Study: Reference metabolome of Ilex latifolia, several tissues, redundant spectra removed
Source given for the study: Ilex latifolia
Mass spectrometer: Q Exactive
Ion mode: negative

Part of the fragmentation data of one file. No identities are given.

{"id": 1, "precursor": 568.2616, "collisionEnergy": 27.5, "mz_values": [61.9884, 508.2743], "intensity_values": [1000, 41]}

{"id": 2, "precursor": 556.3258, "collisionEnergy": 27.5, "mz_values": [61.9884, 451.3238, 453.3375, 471.3480, 556.3248], "intensity_values": [1000, 20, 77, 41, 774]}

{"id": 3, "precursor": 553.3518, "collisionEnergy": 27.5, "mz_values": [61.9883, 471.3481, 472.3513, 553.3512], "intensity_values": [33, 1000, 72, 653]}

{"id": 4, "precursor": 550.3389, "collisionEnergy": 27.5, "mz_values": [59.0140, 61.9884], "intensity_values": [45, 1000]}

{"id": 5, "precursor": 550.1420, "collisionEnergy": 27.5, "mz_values": [61.9883], "intensity_values": [1000]}

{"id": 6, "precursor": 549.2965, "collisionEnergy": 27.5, "mz_values": [78.9591, 79.9574, 96.9602], "intensity_values": [36, 24, 1000]}

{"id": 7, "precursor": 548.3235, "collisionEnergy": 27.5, "mz_values": [59.0138, 61.9884], "intensity_values": [53, 1000]}

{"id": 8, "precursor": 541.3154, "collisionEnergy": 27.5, "mz_values": [59.0139, 71.0137, 255.1708, 336.9341, 345.0447, 505.3383, 541.3146], "intensity_values": [155, 75, 56, 67, 64, 188, 1000]}

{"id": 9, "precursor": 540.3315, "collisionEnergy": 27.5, "mz_values": [61.9884, 455.3534, 540.3310], "intensity_values": [1000, 198, 719]}

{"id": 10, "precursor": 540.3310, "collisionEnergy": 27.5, "mz_values": [61.9883, 455.3541, 540.3306], "intensity_values": [1000, 84, 625]}

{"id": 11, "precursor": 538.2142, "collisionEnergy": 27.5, "mz_values": [61.9883], "intensity_values": [1000]}

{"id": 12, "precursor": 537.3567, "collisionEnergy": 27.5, "mz_values": [61.9883, 455.3534, 456.3560, 537.3568], "intensity_values": [45, 1000, 68, 550]}

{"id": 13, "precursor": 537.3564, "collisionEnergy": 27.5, "mz_values": [61.9883, 115.9210, 455.3533, 456.3575, 537.3565], "intensity_values": [32, 22, 1000, 67, 610]}

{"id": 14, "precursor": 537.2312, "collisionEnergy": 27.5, "mz_values": [61.9884, 99.9260, 100.9337, 115.9209, 116.9206, 116.9287, 437.3054, 455.3530, 537.2319], "intensity_values": [66, 146, 51, 1000, 25, 36, 25, 333, 674]}

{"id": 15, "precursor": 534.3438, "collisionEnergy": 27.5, "mz_values": [61.9884, 71.1819], "intensity_values": [1000, 34]}

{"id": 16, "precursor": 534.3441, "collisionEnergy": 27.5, "mz_values": [61.9884, 471.3482, 472.3512], "intensity_values": [1000, 378, 35]}

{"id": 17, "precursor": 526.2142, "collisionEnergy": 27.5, "mz_values": [61.9883, 96.9602, 466.2268], "intensity_values": [1000, 27, 20]}

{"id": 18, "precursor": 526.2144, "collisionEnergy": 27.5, "mz_values": [61.9884], "intensity_values": [1000]}

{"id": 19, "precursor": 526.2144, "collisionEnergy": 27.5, "mz_values": [61.9884], "intensity_values": [1000]}

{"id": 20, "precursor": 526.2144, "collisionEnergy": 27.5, "mz_values": [59.0139, 61.9883, 71.0139, 96.9602, 466.2288], "intensity_values": [21, 1000, 23, 50, 33]}

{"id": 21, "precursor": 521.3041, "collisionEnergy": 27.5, "mz_values": [59.0137, 60.0108, 162.0678, 181.1512, 521.3036], "intensity_values": [40, 12, 23, 15, 1000]}

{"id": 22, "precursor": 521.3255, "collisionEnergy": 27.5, "mz_values": [59.0144, 61.9889, 439.3217, 440.3240, 485.3253, 521.3245], "intensity_values": [31, 28, 1000, 80, 39, 528]}

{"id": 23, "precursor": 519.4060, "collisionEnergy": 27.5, "mz_values": [59.0139, 61.9884, 459.3502, 483.3143], "intensity_values": [1000, 35, 23, 26]}

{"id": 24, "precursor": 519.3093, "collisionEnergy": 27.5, "mz_values": [59.0139, 60.9930, 61.9885, 191.1451, 273.1859, 324.7135, 356.4355, 359.2387, 375.2679, 391.3014, 392.3028, 423.2896, 425.3064, 426.3091, 443.3175, 459.3496, 469.2962, 470.3007, 519.3093], "intensity_values": [211, 76, 112, 88, 44, 20, 19, 53, 25, 434, 38, 25, 916, 92, 29, 23, 166, 19, 1000]}

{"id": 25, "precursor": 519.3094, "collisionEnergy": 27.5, "mz_values": [61.9889, 437.3062, 438.3100, 519.3088], "intensity_values": [21, 1000, 86, 413]}

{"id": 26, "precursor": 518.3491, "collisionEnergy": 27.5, "mz_values": [61.9884, 455.3535, 456.3568], "intensity_values": [1000, 533, 43]}

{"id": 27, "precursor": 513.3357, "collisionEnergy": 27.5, "mz_values": [59.0138, 212.8675, 455.3183], "intensity_values": [1000, 208, 279]}

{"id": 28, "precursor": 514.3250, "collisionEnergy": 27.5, "mz_values": [61.9884], "intensity_values": [1000]}

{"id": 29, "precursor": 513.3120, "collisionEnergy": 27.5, "mz_values": [59.0138, 455.3532, 456.3569, 513.3118], "intensity_values": [14, 601, 48, 1000]}

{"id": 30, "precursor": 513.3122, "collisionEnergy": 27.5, "mz_values": [59.0137, 70.9647, 163.0760, 407.3301, 455.3534, 456.3570, 469.3677, 513.3105], "intensity_values": [20, 15, 18, 19, 680, 45, 14, 1000]}

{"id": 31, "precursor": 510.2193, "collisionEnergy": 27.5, "mz_values": [61.9883], "intensity_values": [1000]}

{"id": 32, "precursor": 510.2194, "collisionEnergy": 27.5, "mz_values": [61.9883], "intensity_values": [1000]}

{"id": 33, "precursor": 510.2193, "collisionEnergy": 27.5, "mz_values": [59.0139, 61.9884], "intensity_values": [26, 1000]}

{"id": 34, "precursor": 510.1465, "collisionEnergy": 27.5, "mz_values": [59.0138, 61.9884, 177.0197, 178.0233], "intensity_values": [20, 1000, 47, 24]}

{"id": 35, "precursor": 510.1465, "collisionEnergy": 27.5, "mz_values": [61.9884], "intensity_values": [1000]}

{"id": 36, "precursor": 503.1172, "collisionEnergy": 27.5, "mz_values": [78.9591, 96.9602, 96.9697, 135.0453, 179.0351], "intensity_values": [589, 350, 1000, 23, 33]}

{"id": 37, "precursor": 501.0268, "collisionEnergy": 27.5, "mz_values": [59.0138, 157.0356, 174.9926, 201.0257, 202.0273, 217.0031, 276.9820, 292.9623, 343.0381, 359.0148, 360.0163], "intensity_values": [772, 38, 215, 354, 22, 1000, 25, 23, 32, 692, 49]}

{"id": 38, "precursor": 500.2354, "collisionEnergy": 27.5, "mz_values": [59.0139, 61.9884], "intensity_values": [51, 1000]}

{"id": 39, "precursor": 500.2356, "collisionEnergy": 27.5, "mz_values": [59.0139, 61.9884], "intensity_values": [100, 1000]}

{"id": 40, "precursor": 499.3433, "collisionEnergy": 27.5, "mz_values": [70.1126, 393.3153, 421.3102, 499.3432], "intensity_values": [11, 6, 16, 1000]}
